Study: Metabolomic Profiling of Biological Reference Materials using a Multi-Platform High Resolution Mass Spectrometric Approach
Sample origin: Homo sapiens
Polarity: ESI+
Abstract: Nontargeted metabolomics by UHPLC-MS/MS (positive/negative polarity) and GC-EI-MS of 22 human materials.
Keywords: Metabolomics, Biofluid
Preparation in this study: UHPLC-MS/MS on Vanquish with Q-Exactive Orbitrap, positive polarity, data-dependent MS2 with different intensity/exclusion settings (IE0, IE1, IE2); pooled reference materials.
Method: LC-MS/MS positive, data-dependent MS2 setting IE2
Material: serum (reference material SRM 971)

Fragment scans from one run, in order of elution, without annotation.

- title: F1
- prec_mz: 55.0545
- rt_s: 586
51.0233 Th / 12
53.0025 Th / 157
53.0389 Th / 365
55.0545 Th / 1000

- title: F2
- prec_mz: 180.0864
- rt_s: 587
69.0698 Th / 388
105.0336 Th / 893
108.0445 Th / 738
113.9635 Th / 366
120.0805 Th / 687
135.0810 Th / 366
152.0704 Th / 1000
162.0909 Th / 852

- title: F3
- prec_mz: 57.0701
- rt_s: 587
53.0024 Th / 1000

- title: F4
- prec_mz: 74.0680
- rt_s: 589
56.0497 Th / 238
56.0578 Th / 1000
57.0337 Th / 148
59.5212 Th / 179
60.0217 Th / 52
60.5201 Th / 98
63.1571 Th / 53
68.5265 Th / 125
69.0270 Th / 54
71.0289 Th / 194
74.0680 Th / 247

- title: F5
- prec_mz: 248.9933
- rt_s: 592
107.0476 Th / 735
120.0441 Th / 58
132.0444 Th / 76
134.0236 Th / 116
151.0612 Th / 81
157.0398 Th / 67
160.0630 Th / 105
162.0551 Th / 47
165.0771 Th / 45
166.2153 Th / 41
174.8390 Th / 45
203.0008 Th / 1000
203.0505 Th / 596
206.8098 Th / 42

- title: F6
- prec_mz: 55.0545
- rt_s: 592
51.0232 Th / 21
53.0025 Th / 188
53.0389 Th / 377
55.0545 Th / 1000

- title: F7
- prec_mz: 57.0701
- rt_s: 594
53.0025 Th / 1000

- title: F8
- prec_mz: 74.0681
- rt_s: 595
54.0423 Th / 54
56.0498 Th / 302
56.0579 Th / 1000
57.0336 Th / 197
59.5214 Th / 344
60.5201 Th / 98
68.5264 Th / 155
69.5248 Th / 62
71.0292 Th / 144
74.0680 Th / 195

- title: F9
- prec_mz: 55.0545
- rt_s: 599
51.0233 Th / 14
53.0025 Th / 196
53.0389 Th / 405
55.0545 Th / 1000

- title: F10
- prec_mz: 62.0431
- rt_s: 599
59.5214 Th / 116
62.0432 Th / 1000

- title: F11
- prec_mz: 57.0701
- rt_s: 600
53.0025 Th / 1000

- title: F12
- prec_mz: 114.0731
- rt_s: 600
68.0496 Th / 27
69.0699 Th / 35
71.0290 Th / 88
72.0808 Th / 42
72.9371 Th / 742
73.0467 Th / 244
79.0209 Th / 21
80.0343 Th / 38
86.0710 Th / 47
90.9475 Th / 494
91.0572 Th / 1000
93.0367 Th / 20
108.9581 Th / 136

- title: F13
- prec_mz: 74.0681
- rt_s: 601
56.0497 Th / 266
56.0578 Th / 1000
57.0337 Th / 132
59.5213 Th / 317
60.0217 Th / 131
60.5201 Th / 97
68.5263 Th / 183
69.0268 Th / 112
71.0290 Th / 280
74.0681 Th / 210

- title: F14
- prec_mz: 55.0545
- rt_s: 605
51.0233 Th / 17
53.0025 Th / 188
53.0389 Th / 369
55.0545 Th / 1000

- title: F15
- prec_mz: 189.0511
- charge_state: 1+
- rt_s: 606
118.0650 Th / 63
146.0599 Th / 63
147.0553 Th / 10
148.0392 Th / 196
161.0708 Th / 53
171.0549 Th / 73
172.0391 Th / 60
189.0509 Th / 1000

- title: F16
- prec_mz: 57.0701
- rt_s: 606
53.0025 Th / 1000

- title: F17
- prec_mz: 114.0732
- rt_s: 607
68.0495 Th / 21
69.0699 Th / 24
71.0292 Th / 98
72.0807 Th / 47
72.9371 Th / 656
73.0468 Th / 271
79.0209 Th / 22
80.0343 Th / 51
86.0712 Th / 40
90.9476 Th / 458
91.0573 Th / 1000
93.0364 Th / 21
108.9582 Th / 98

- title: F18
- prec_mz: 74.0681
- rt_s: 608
56.0497 Th / 280
56.0579 Th / 1000
57.0338 Th / 163
58.9979 Th / 66
59.5213 Th / 280
60.0220 Th / 48
60.5200 Th / 67
68.5265 Th / 167
69.5251 Th / 76
71.0292 Th / 132
72.0282 Th / 52
74.0681 Th / 218

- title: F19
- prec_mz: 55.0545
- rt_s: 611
51.0233 Th / 18
53.0025 Th / 187
53.0389 Th / 399
55.0545 Th / 1000

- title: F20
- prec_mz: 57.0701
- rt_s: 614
53.0025 Th / 1000

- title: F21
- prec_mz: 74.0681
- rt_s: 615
56.0497 Th / 278
56.0578 Th / 1000
57.0338 Th / 169
59.5213 Th / 339
60.0217 Th / 58
60.5200 Th / 81
63.0761 Th / 54
63.5892 Th / 60
67.6576 Th / 63
68.5264 Th / 107
71.0291 Th / 119
74.0680 Th / 210

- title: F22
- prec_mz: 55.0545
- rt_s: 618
51.0233 Th / 12
53.0025 Th / 167
53.0389 Th / 417
55.0545 Th / 1000

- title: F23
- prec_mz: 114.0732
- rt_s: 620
69.0699 Th / 23
71.0291 Th / 57
72.0807 Th / 35
72.9371 Th / 542
73.0467 Th / 234
79.0210 Th / 22
80.0343 Th / 23
86.0711 Th / 42
90.9476 Th / 326
91.0573 Th / 1000
93.0367 Th / 23
108.9582 Th / 95

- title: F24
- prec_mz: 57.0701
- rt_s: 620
53.0026 Th / 1000

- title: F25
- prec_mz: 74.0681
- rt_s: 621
56.0498 Th / 299
56.0579 Th / 1000
57.0337 Th / 112
59.5214 Th / 360
67.0131 Th / 60
68.5264 Th / 291
71.0288 Th / 310
74.0680 Th / 338

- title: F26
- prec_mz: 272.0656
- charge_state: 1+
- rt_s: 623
55.9689 Th / 46
108.0419 Th / 148
119.0284 Th / 55
152.0319 Th / 827
236.0890 Th / 801
272.0655 Th / 1000

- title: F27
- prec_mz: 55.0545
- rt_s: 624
51.0233 Th / 12
53.0025 Th / 201
53.0389 Th / 400
55.0545 Th / 1000

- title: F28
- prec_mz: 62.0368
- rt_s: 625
59.5213 Th / 70
62.0369 Th / 1000

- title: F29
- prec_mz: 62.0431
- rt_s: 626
50.0453 Th / 28
51.1546 Th / 28
51.1867 Th / 26
52.6123 Th / 25
59.5213 Th / 64
62.0432 Th / 1000

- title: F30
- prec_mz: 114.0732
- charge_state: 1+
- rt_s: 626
71.0292 Th / 56
72.0808 Th / 29
72.9371 Th / 470
73.0467 Th / 232
80.0343 Th / 28
86.0712 Th / 37
90.9476 Th / 301
91.0573 Th / 1000
108.9583 Th / 71

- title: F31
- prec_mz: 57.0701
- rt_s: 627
53.0026 Th / 1000

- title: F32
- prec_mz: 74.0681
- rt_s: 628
56.0499 Th / 394
56.0578 Th / 1000
57.0336 Th / 77
59.5213 Th / 239
60.5200 Th / 146
68.5264 Th / 174
71.0291 Th / 193
71.5302 Th / 65

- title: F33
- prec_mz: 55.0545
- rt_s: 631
51.0233 Th / 18
53.0025 Th / 193
53.0389 Th / 386
55.0545 Th / 1000

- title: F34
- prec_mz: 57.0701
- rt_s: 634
53.0025 Th / 1000

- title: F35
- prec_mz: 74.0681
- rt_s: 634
55.9661 Th / 45
56.0497 Th / 325
56.0578 Th / 1000
57.0336 Th / 99
59.5213 Th / 284
62.0101 Th / 62
64.0096 Th / 52
68.5264 Th / 164
69.5254 Th / 87
71.0289 Th / 185
71.5300 Th / 68

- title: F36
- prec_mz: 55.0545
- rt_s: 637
51.0235 Th / 8
53.0025 Th / 193
53.0389 Th / 370
55.0545 Th / 1000

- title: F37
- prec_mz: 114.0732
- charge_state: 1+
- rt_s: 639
71.0291 Th / 24
72.0807 Th / 29
72.9371 Th / 434
73.0467 Th / 232
80.0342 Th / 24
86.0711 Th / 36
90.9476 Th / 296
91.0573 Th / 1000
93.0368 Th / 22
108.9581 Th / 77

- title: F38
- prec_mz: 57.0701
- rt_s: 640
53.0026 Th / 1000

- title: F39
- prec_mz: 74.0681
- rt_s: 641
56.0498 Th / 308
56.0579 Th / 1000
57.0337 Th / 167
59.5214 Th / 327
60.0216 Th / 108
62.0102 Th / 65
68.5264 Th / 172
69.0270 Th / 69
71.0292 Th / 198
74.0681 Th / 266

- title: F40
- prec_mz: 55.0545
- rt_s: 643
51.0233 Th / 24
53.0025 Th / 208
53.0389 Th / 408
55.0545 Th / 1000

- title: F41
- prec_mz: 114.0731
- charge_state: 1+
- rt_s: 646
71.0291 Th / 49
72.0808 Th / 34
72.9371 Th / 392
73.0468 Th / 242
79.0210 Th / 22
86.0712 Th / 33
90.9476 Th / 272
91.0573 Th / 1000
108.9583 Th / 66

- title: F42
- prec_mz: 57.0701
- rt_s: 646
53.0026 Th / 1000

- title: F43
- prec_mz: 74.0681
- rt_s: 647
56.0498 Th / 338
56.0579 Th / 1000
57.0337 Th / 138
59.5213 Th / 280
60.5202 Th / 77
68.5264 Th / 247
69.0269 Th / 87
69.5251 Th / 119
71.0292 Th / 234
74.0680 Th / 259

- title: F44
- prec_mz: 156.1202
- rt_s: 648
56.9679 Th / 57
63.9952 Th / 83
72.9371 Th / 127
77.0418 Th / 84
90.9476 Th / 96
93.8625 Th / 71
105.0729 Th / 1000
106.9729 Th / 75
113.9630 Th / 162
114.9649 Th / 117
131.9738 Th / 99
132.9766 Th / 114
133.1040 Th / 330
138.0920 Th / 95

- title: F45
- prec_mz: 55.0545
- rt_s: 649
51.0233 Th / 17
53.0025 Th / 197
53.0389 Th / 391
55.0545 Th / 1000

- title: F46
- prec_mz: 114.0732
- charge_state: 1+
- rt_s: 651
71.0291 Th / 42
72.0806 Th / 30
72.9371 Th / 363
73.0467 Th / 238
80.0341 Th / 30
86.0711 Th / 30
90.9476 Th / 231
91.0573 Th / 1000
93.0365 Th / 22
108.9582 Th / 62

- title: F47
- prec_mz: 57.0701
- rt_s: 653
53.0025 Th / 1000

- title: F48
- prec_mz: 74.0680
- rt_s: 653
56.0498 Th / 409
56.0578 Th / 1000
57.0337 Th / 179
58.0329 Th / 62
59.5213 Th / 249
60.5201 Th / 122
68.3164 Th / 69
68.5264 Th / 147
71.0292 Th / 238
74.0681 Th / 267

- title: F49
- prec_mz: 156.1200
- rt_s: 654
53.9437 Th / 52
72.9370 Th / 119
75.0789 Th / 67
77.0414 Th / 113
90.9479 Th / 86
93.0365 Th / 72
105.0730 Th / 1000
113.9638 Th / 172
114.9656 Th / 111
123.0839 Th / 72
131.9742 Th / 90
132.9770 Th / 140
133.1044 Th / 257
133.9346 Th / 60

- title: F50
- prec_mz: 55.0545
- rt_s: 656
51.0233 Th / 20
53.0025 Th / 197
53.0389 Th / 387
55.0545 Th / 1000

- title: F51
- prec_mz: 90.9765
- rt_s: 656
50.0154 Th / 121
56.0019 Th / 26
56.9650 Th / 1000
64.0185 Th / 48
65.0387 Th / 140
73.0468 Th / 91
74.0164 Th / 27
77.0129 Th / 45
79.0174 Th / 48
86.0182 Th / 35
88.0041 Th / 39
88.0233 Th / 37

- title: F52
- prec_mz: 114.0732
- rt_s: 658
71.0290 Th / 62
72.0807 Th / 34
72.9371 Th / 398
73.0468 Th / 228
79.0209 Th / 23
80.0343 Th / 29
86.0712 Th / 39
90.9476 Th / 296
91.0573 Th / 1000
108.9582 Th / 70
109.0679 Th / 21

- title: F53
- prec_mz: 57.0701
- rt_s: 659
53.0026 Th / 1000

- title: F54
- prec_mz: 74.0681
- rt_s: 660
56.0498 Th / 269
56.0578 Th / 1000
57.0337 Th / 95
59.5212 Th / 411
60.5200 Th / 124
68.5264 Th / 273
69.5252 Th / 135
71.0291 Th / 215
72.0279 Th / 67
74.0680 Th / 208

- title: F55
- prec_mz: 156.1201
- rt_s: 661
53.9818 Th / 45
72.9370 Th / 126
73.9373 Th / 65
74.0864 Th / 49
77.0417 Th / 85
90.9469 Th / 75
105.0730 Th / 1000
113.9636 Th / 152
114.9649 Th / 173
132.9752 Th / 70
133.1043 Th / 383

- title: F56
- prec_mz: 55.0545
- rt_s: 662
51.0233 Th / 23
53.0025 Th / 203
53.0389 Th / 387
55.0545 Th / 1000

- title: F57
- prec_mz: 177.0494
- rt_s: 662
50.9223 Th / 37
55.0145 Th / 49
55.0182 Th / 45
88.1148 Th / 43
98.8847 Th / 45
122.8627 Th / 51
134.8552 Th / 46
146.9612 Th / 55
174.0574 Th / 54
177.0498 Th / 1000

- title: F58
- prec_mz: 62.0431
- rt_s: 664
59.5214 Th / 68
62.0432 Th / 1000

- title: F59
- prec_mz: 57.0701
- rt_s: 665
53.0025 Th / 1000

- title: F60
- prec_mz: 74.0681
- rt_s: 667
56.0497 Th / 346
56.0578 Th / 1000
57.0337 Th / 141
59.5213 Th / 309
60.0217 Th / 123
60.5200 Th / 166
62.1357 Th / 71
62.9887 Th / 50
67.9957 Th / 58
68.5264 Th / 276
69.5251 Th / 66
71.0291 Th / 241
74.0680 Th / 211
